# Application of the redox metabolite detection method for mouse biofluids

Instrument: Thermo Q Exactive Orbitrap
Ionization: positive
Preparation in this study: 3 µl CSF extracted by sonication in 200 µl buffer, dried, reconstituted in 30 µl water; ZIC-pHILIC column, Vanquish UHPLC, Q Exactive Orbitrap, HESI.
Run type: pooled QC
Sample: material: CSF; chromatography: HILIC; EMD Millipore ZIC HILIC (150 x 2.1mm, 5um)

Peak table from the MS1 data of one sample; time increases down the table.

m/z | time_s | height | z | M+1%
150.091 | 424 | 1.6e4 | - | -
197.154 | 426 | 3.1e4 | - | -
202.921 | 426 | 2.4e4 | - | -
361.221 | 426 | 1.8e4 | - | -
84.044 | 426 | 1.7e4 | - | -
259.190 | 426 | 1.7e4 | - | -
344.891 | 426 | 1.4e4 | - | -
143.040 | 427 | 3.6e4 | - | -
170.117 | 427 | 2.3e4 | - | -
187.133 | 427 | 1.7e4 | - | -
158.081 | 427 | 1.5e4 | - | -
275.164 | 427 | 1.2e4 | - | -
270.217 | 429 | 2.9e4 | - | -
168.946 | 429 | 2.7e4 | - | -
141.138 | 429 | 1.8e4 | - | -
621.438 | 429 | 1.7e4 | - | -
413.265 | 430 | 2.6e4 | - | -
117.139 | 430 | 2.1e4 | - | -
263.076 | 432 | 3.6e4 | - | -
140.959 | 432 | 2.2e4 | - | -
293.174 | 432 | 1.9e4 | - | -
111.092 | 432 | 1.7e4 | - | -
284.331 | 432 | 1.2e4 | - | -
157.086 | 434 | 2.5e4 | - | -
268.190 | 434 | 2.3e4 | - | -
556.440 | 434 | 1.9e4 | - | -
522.384 | 434 | 1.9e4 | - | -
338.341 | 434 | 1.6e4 | - | -
126.091 | 434 | 1.6e4 | - | -
174.112 | 434 | 1.4e4 | - | -
108.081 | 434 | 1.3e4 | - | -
255.232 | 434 | 1.3e4 | - | -
177.112 | 435 | 1.9e4 | - | -
213.148 | 435 | 1.5e4 | - | -
382.876 | 435 | 1.2e4 | - | -
172.980 | 437 | 3.4e4 | - | -
189.073 | 437 | 2.3e4 | - | -
832.238 | 437 | 1.9e4 | - | -
196.105 | 437 | 1.8e4 | - | -
656.580 | 437 | 1.8e4 | - | -
372.318 | 437 | 1.7e4 | - | -
129.066 | 437 | 1.5e4 | - | -
115.123 | 438 | 5.6e4 | - | -
254.971 | 438 | 1.8e4 | - | -
221.074 | 438 | 1.5e4 | - | -
400.349 | 438 | 1.5e4 | - | -
144.029 | 440 | 3.4e4 | - | -
549.412 | 440 | 2.5e4 | - | -
388.341 | 440 | 2.2e4 | - | -
425.287 | 440 | 2.1e4 | - | -
100.024 | 440 | 1.7e4 | - | -
211.180 | 440 | 1.6e4 | - | -
173.118 | 440 | 1.3e4 | - | -
162.040 | 440 | 1.3e4 | - | -
98.984 | 441 | 3.4e4 | - | -
253.103 | 441 | 2.9e4 | - | -
239.064 | 441 | 2.0e4 | - | -
159.065 | 441 | 1.8e4 | - | -
214.253 | 441 | 1.7e4 | - | -
509.323 | 441 | 1.7e4 | - | -
326.378 | 441 | 1.3e4 | - | -
217.082 | 443 | 5.0e4 | - | -
90.091 | 443 | 3.5e4 | - | -
133.101 | 443 | 1.8e4 | - | -
136.950 | 443 | 1.7e4 | - | -
116.016 | 443 | 1.6e4 | - | -
493.407 | 443 | 1.5e4 | - | -
149.096 | 443 | 1.4e4 | - | -
247.092 | 444 | 5.0e4 | - | -
236.072 | 444 | 2.4e4 | - | -
191.128 | 444 | 1.6e4 | - | -
262.143 | 444 | 1.3e4 | - | -
156.029 | 446 | 2.3e4 | - | -
252.009 | 446 | 2.2e4 | - | -
125.037 | 446 | 2.1e4 | - | -
227.128 | 446 | 1.6e4 | - | -
144.175 | 446 | 1.5e4 | - | -
130.067 | 447 | 3.8e4 | - | -
257.026 | 447 | 2.4e4 | - | -
118.065 | 447 | 2.3e4 | - | -
126.091 | 447 | 2.1e4 | - | -
234.149 | 447 | 1.9e4 | - | -
156.074 | 449 | 2.1e4 | - | -
165.091 | 449 | 1.7e4 | - | -
270.315 | 449 | 1.5e4 | - | -
175.058 | 450 | 3.6e4 | - | -
162.929 | 450 | 2.2e4 | - | -
140.959 | 450 | 1.9e4 | - | -
125.107 | 450 | 1.9e4 | - | -
221.138 | 450 | 1.7e4 | - | -
167.143 | 450 | 1.3e4 | - | -
127.075 | 452 | 4.4e4 | - | -
191.105 | 452 | 4.3e4 | - | -
189.123 | 452 | 3.5e4 | - | -
123.044 | 452 | 2.9e4 | - | -
111.055 | 452 | 2.6e4 | - | -
100.024 | 452 | 2.0e4 | - | -
221.074 | 452 | 1.7e4 | - | -
220.133 | 452 | 1.6e4 | - | -
288.253 | 452 | 1.5e4 | - | -
236.113 | 453 | 3.2e4 | - | -
408.368 | 453 | 2.2e4 | - | -
173.081 | 453 | 2.0e4 | - | -
293.174 | 453 | 1.8e4 | - | -
476.321 | 453 | 1.7e4 | - | -
483.407 | 453 | 1.3e4 | - | -
277.040 | 455 | 2.9e4 | - | -
546.463 | 455 | 1.8e4 | - | -
296.072 | 455 | 1.7e4 | - | -
144.102 | 455 | 1.6e4 | - | -
449.038 | 456 | 3.2e4 | - | -
450.023 | 456 | 2.9e4 | - | -
172.141 | 456 | 2.5e4 | - | -
235.154 | 456 | 2.2e4 | - | -
413.266 | 456 | 2.2e4 | - | -
240.969 | 456 | 1.9e4 | - | -
214.253 | 456 | 1.9e4 | - | -
191.111 | 456 | 1.7e4 | - | -
150.091 | 456 | 1.7e4 | - | -
251.988 | 458 | 3.7e4 | - | -
237.017 | 458 | 2.9e4 | - | -
180.044 | 458 | 2.3e4 | - | -
171.076 | 458 | 2.1e4 | - | -
131.118 | 458 | 1.5e4 | - | -
218.987 | 459 | 4.2e4 | - | -
329.061 | 459 | 2.3e4 | - | -
277.179 | 459 | 2.1e4 | - | -
116.016 | 459 | 1.8e4 | - | -
203.223 | 459 | 1.7e4 | - | -
207.017 | 459 | 1.6e4 | - | -
326.146 | 459 | 1.4e4 | - | -
144.175 | 459 | 1.3e4 | - | -
256.092 | 461 | 4.9e4 | - | -
170.964 | 461 | 3.1e4 | - | -
177.112 | 461 | 2.3e4 | - | -
186.196 | 461 | 2.0e4 | - | -
223.096 | 461 | 1.8e4 | - | -
294.263 | 461 | 1.4e4 | - | -
118.123 | 462 | 4.5e4 | - | -
280.162 | 462 | 3.4e4 | - | -
239.128 | 462 | 2.5e4 | - | -
279.180 | 462 | 1.9e4 | - | -
101.107 | 462 | 1.9e4 | - | -
213.148 | 462 | 1.6e4 | - | -
200.172 | 462 | 1.4e4 | - | -
189.087 | 464 | 4.9e4 | - | -
274.103 | 464 | 2.8e4 | - | -
293.972 | 464 | 2.7e4 | - | -
151.075 | 464 | 1.8e4 | - | -
125.038 | 464 | 1.8e4 | - | -
126.895 | 464 | 1.6e4 | - | -
148.982 | 465 | 3.2e4 | - | -
422.028 | 465 | 3.1e4 | - | -
146.081 | 465 | 3.0e4 | - | -
156.102 | 465 | 2.1e4 | - | -
833.239 | 465 | 1.9e4 | - | -
137.096 | 465 | 1.8e4 | - | -
266.961 | 467 | 5.6e4 | - | -
275.164 | 467 | 2.2e4 | - | -
121.086 | 467 | 2.2e4 | - | -
143.081 | 467 | 2.1e4 | - | -
361.222 | 467 | 1.7e4 | - | -
317.149 | 467 | 1.6e4 | - | -
224.977 | 468 | 3.0e4 | - | -
312.976 | 468 | 2.9e4 | - | -
173.056 | 468 | 2.3e4 | - | -
234.982 | 468 | 1.9e4 | - | -
223.169 | 468 | 1.8e4 | - | -
124.897 | 468 | 1.5e4 | - | -
621.438 | 468 | 1.5e4 | - | -
173.092 | 468 | 1.3e4 | - | -
155.118 | 470 | 2.5e4 | - | -
200.201 | 470 | 2.3e4 | - | -
261.108 | 470 | 2.3e4 | - | -
539.163 | 470 | 2.0e4 | - | -
510.311 | 470 | 1.9e4 | - | -
161.092 | 470 | 1.9e4 | - | -
127.050 | 470 | 1.6e4 | - | -
355.116 | 470 | 1.6e4 | - | -
355.284 | 471 | 2.0e4 | - | -
196.105 | 471 | 1.6e4 | - | -
80.948 | 473 | 5.1e4 | - | -
249.108 | 473 | 3.2e4 | - | -
198.010 | 473 | 2.9e4 | - | -
423.012 | 473 | 2.8e4 | - | -
318.079 | 473 | 2.4e4 | - | -
293.174 | 473 | 1.9e4 | - | -
87.044 | 474 | 2.0e4 | - | -
82.945 | 474 | 1.8e4 | - | -
225.048 | 476 | 5.6e4 | - | -
760.218 | 476 | 2.4e4 | - | -
166.071 | 476 | 1.6e4 | - | -
237.108 | 477 | 5.6e4 | - | -
214.091 | 477 | 5.5e4 | - | -
98.984 | 477 | 4.0e4 | - | -
258.044 | 477 | 3.5e4 | - | -
182.033 | 477 | 3.3e4 | - | -
686.199 | 477 | 3.0e4 | - | -
167.045 | 477 | 2.5e4 | - | -
656.581 | 477 | 2.3e4 | - | -
314.146 | 477 | 2.2e4 | - | -
361.005 | 477 | 2.2e4 | - | -
354.284 | 477 | 2.1e4 | - | -
362.959 | 477 | 2.0e4 | - | -
74.098 | 477 | 1.9e4 | - | -
199.133 | 477 | 1.9e4 | - | -
493.407 | 477 | 1.8e4 | - | -
257.999 | 477 | 1.7e4 | - | -
196.133 | 477 | 1.7e4 | - | -
156.102 | 477 | 1.6e4 | - | -
131.107 | 477 | 1.6e4 | - | -
417.238 | 477 | 1.5e4 | - | -
106.086 | 477 | 1.4e4 | - | -
333.299 | 477 | 1.4e4 | - | -
74.097 | 479 | 3.5e4 | - | -
156.984 | 479 | 3.5e4 | - | -
155.045 | 479 | 3.2e4 | - | -
488.300 | 479 | 2.7e4 | - | -
404.235 | 479 | 2.4e4 | - | -
708.487 | 479 | 2.1e4 | - | -
533.387 | 479 | 2.1e4 | - | -
121.101 | 479 | 2.0e4 | - | -
270.315 | 479 | 1.9e4 | - | -
205.137 | 479 | 1.8e4 | - | -
580.322 | 479 | 1.7e4 | - | -
167.143 | 479 | 1.7e4 | - | -
144.102 | 479 | 1.7e4 | - | -
684.611 | 479 | 1.6e4 | - | -
115.957 | 479 | 1.5e4 | - | -
298.093 | 480 | 2.6e4 | - | -
284.294 | 480 | 2.1e4 | - | -
229.199 | 480 | 2.1e4 | - | -
154.086 | 480 | 2.1e4 | - | -
222.112 | 480 | 2.0e4 | - | -
546.463 | 480 | 2.0e4 | - | -
171.064 | 480 | 1.9e4 | - | -
698.252 | 480 | 1.6e4 | - | -
136.112 | 480 | 1.6e4 | - | -
137.132 | 480 | 1.5e4 | - | -
278.247 | 480 | 1.3e4 | - | -
162.998 | 482 | 4.8e4 | - | -
323.012 | 482 | 4.5e4 | - | -
311.028 | 482 | 3.9e4 | - | -
188.035 | 482 | 3.0e4 | - | -
174.063 | 482 | 2.6e4 | - | -
713.065 | 482 | 1.9e4 | - | -
154.134 | 482 | 1.9e4 | - | -
553.036 | 482 | 1.8e4 | - | -
200.040 | 482 | 1.7e4 | - | -
116.071 | 482 | 1.6e4 | - | -
129.091 | 482 | 1.6e4 | - | -
149.026 | 482 | 1.5e4 | - | -
295.050 | 483 | 5.2e4 | - | -
396.985 | 483 | 3.9e4 | - | -
491.029 | 483 | 3.4e4 | - | -
319.005 | 483 | 3.3e4 | - | -
336.105 | 483 | 2.1e4 | - | -
227.128 | 483 | 2.0e4 | - | -
224.185 | 483 | 1.9e4 | - | -
173.118 | 483 | 1.8e4 | - | -
197.090 | 483 | 1.8e4 | - | -
207.005 | 483 | 1.7e4 | - | -
216.018 | 485 | 4.7e4 | - | -
352.055 | 485 | 3.2e4 | - | -
211.019 | 485 | 3.0e4 | - | -
475.051 | 485 | 2.6e4 | - | -
120.089 | 485 | 2.5e4 | - | -
169.086 | 485 | 2.5e4 | - | -
154.043 | 486 | 4.0e4 | - | -
273.976 | 486 | 3.6e4 | - | -
183.162 | 486 | 3.3e4 | - | -
497.046 | 486 | 3.2e4 | - | -
570.953 | 486 | 3.0e4 | - | -
248.016 | 486 | 2.4e4 | - | -
303.049 | 486 | 2.2e4 | - | -
262.003 | 486 | 2.1e4 | - | -
221.138 | 486 | 1.9e4 | - | -
556.441 | 486 | 1.9e4 | - | -
550.217 | 486 | 1.9e4 | - | -
141.066 | 486 | 1.8e4 | - | -
355.001 | 486 | 1.8e4 | - | -
200.173 | 486 | 1.6e4 | - | -
283.985 | 488 | 2.8e4 | - | -
193.002 | 488 | 2.7e4 | - | -
247.226 | 488 | 2.7e4 | - | -
365.173 | 488 | 2.4e4 | - | -
223.096 | 488 | 1.5e4 | - | -
388.341 | 488 | 1.4e4 | - | -
290.908 | 489 | 1.9e4 | - | -
270.279 | 489 | 1.6e4 | - | -
613.180 | 489 | 1.5e4 | - | -
238.967 | 491 | 5.6e4 | - | -
394.032 | 491 | 3.8e4 | - | -
567.001 | 491 | 3.4e4 | - | -
193.054 | 491 | 3.3e4 | - | -
257.044 | 491 | 2.9e4 | - | -
195.138 | 491 | 2.5e4 | - | -
146.045 | 491 | 2.1e4 | - | -
296.925 | 491 | 1.8e4 | - | -
298.922 | 491 | 1.6e4 | - | -
212.149 | 491 | 1.5e4 | - | -
189.985 | 492 | 3.6e4 | - | -
185.117 | 492 | 2.9e4 | - | -
128.071 | 492 | 2.3e4 | - | -
214.984 | 492 | 2.0e4 | - | -
121.086 | 492 | 1.8e4 | - | -
127.087 | 492 | 1.5e4 | - | -
293.195 | 492 | 1.4e4 | - | -
592.936 | 492 | 1.4e4 | - | -
142.086 | 494 | 2.6e4 | - | -
180.044 | 494 | 2.3e4 | - | -
291.252 | 494 | 1.9e4 | - | -
213.185 | 495 | 2.4e4 | - | -
181.159 | 495 | 2.0e4 | - | -
207.017 | 495 | 1.9e4 | - | -
196.126 | 495 | 1.9e4 | - | -
192.046 | 495 | 1.5e4 | - | -
306.300 | 495 | 1.5e4 | - | -
476.198 | 495 | 1.4e4 | - | -
277.089 | 497 | 3.2e4 | - | -
449.038 | 497 | 2.0e4 | - | -
250.092 | 497 | 2.0e4 | - | -
166.064 | 497 | 2.0e4 | - | -
309.227 | 497 | 1.8e4 | - | -
156.077 | 497 | 1.7e4 | - | -
133.101 | 497 | 1.6e4 | - | -
624.234 | 497 | 1.5e4 | - | -
150.091 | 497 | 1.4e4 | - | -
400.350 | 497 | 1.4e4 | - | -
621.438 | 497 | 1.3e4 | - | -
125.038 | 498 | 1.9e4 | - | -
293.972 | 498 | 1.9e4 | - | -
144.102 | 498 | 1.7e4 | - | -
476.322 | 498 | 1.6e4 | - | -
275.164 | 498 | 1.6e4 | - | -
358.980 | 498 | 1.6e4 | - | -
229.143 | 498 | 1.5e4 | - | -
98.984 | 500 | 3.7e4 | - | -
322.909 | 500 | 2.7e4 | - | -
251.988 | 500 | 2.4e4 | - | -
186.944 | 500 | 2.2e4 | - | -
138.091 | 500 | 2.2e4 | - | -
157.086 | 500 | 2.1e4 | - | -
116.107 | 500 | 2.0e4 | - | -
319.078 | 500 | 1.9e4 | - | -
450.022 | 500 | 1.9e4 | - | -
231.058 | 500 | 1.8e4 | - | -
235.153 | 500 | 1.7e4 | - | -
197.117 | 500 | 1.5e4 | - | -
157.028 | 500 | 1.4e4 | - | -
144.029 | 500 | 1.3e4 | - | -
259.190 | 500 | 1.3e4 | - | -
520.436 | 501 | 2.2e4 | - | -
154.134 | 501 | 1.8e4 | - | -
72.081 | 501 | 1.7e4 | - | -
234.134 | 501 | 1.6e4 | - | -
200.172 | 501 | 1.5e4 | - | -
162.929 | 503 | 2.6e4 | - | -
155.964 | 503 | 2.5e4 | - | -
74.099 | 503 | 2.3e4 | - | -
220.019 | 503 | 2.2e4 | - | -
136.950 | 503 | 2.1e4 | - | -
196.133 | 503 | 1.8e4 | - | -
512.415 | 504 | 2.3e4 | - | -
708.487 | 504 | 2.3e4 | - | -
155.154 | 504 | 1.9e4 | - | -
577.413 | 504 | 1.5e4 | - | -
131.118 | 504 | 1.4e4 | - | -
202.922 | 506 | 3.5e4 | - | -
233.063 | 506 | 2.3e4 | - | -
96.957 | 506 | 1.8e4 | - | -
137.984 | 506 | 1.6e4 | - | -
159.100 | 506 | 1.6e4 | - | -
262.165 | 506 | 1.6e4 | - | -
156.990 | 506 | 1.1e4 | - | -
144.927 | 507 | 4.9e4 | - | -
208.191 | 507 | 3.9e4 | - | -
140.959 | 507 | 1.9e4 | - | -
614.482 | 507 | 1.6e4 | - | -
122.006 | 509 | 2.0e4 | - | -
244.932 | 509 | 1.9e4 | - | -
129.066 | 509 | 1.4e4 | - | -
251.164 | 509 | 1.2e4 | - | -
557.246 | 510 | 2.4e4 | - | -
243.965 | 510 | 2.4e4 | - | -
336.105 | 510 | 2.0e4 | - | -
556.441 | 510 | 1.6e4 | - | -
288.253 | 510 | 1.1e4 | - | -
196.980 | 512 | 4.6e4 | - | -
247.030 | 512 | 2.6e4 | - | -
159.065 | 512 | 2.3e4 | - | -
167.154 | 512 | 2.0e4 | - | -
223.096 | 512 | 1.8e4 | - | -
187.133 | 512 | 1.7e4 | - | -
137.025 | 512 | 1.5e4 | - | -
222.112 | 512 | 1.5e4 | - | -
124.076 | 512 | 1.5e4 | - | -
338.341 | 512 | 1.5e4 | - | -
180.102 | 512 | 1.4e4 | - | -
270.279 | 512 | 1.1e4 | - | -
